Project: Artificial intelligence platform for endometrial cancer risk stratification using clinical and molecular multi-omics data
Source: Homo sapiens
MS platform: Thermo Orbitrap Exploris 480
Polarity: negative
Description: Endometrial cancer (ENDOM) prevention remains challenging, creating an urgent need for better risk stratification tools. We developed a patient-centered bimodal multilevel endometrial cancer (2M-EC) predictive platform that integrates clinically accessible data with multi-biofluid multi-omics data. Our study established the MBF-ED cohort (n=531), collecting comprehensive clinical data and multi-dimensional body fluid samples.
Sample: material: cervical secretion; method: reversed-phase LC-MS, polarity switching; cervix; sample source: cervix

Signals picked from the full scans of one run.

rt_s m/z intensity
546 674.218 9.3e5
546 80.391 8.6e5
546 774.544 7.8e5
546 311.295 7.5e5
546 239.869 6.8e5
546 291.210 6.0e5
546 137.987 5.9e5
546 191.020 2.7e6
546 419.316 1.9e6
546 546.283 1.8e6
546 81.297 1.7e6
546 312.255 1.5e6
546 615.169 1.4e6
546 410.161 1.1e6
546 425.109 8.6e5
546 209.880 7.1e5
546 1050.741 6.9e5
546 354.346 6.6e5
546 648.167 6.4e5
546 176.888 5.7e5
546 283.274 5.6e5
547 117.929 2.8e6
547 1082.746 2.2e6
547 825.630 1.1e6
547 670.499 6.4e5
547 810.568 5.7e5
547 571.176 5.5e5
547 188.885 4.8e5
547 237.867 4.6e5
548 297.243 2.8e6
548 200.859 2.2e6
548 868.606 1.9e6
548 1108.759 1.1e6
548 204.879 1.0e6
548 192.882 7.4e5
548 130.929 5.4e5
548 206.879 5.3e5
548 143.108 4.7e5
548 177.889 4.6e5
548 433.236 2.5e6
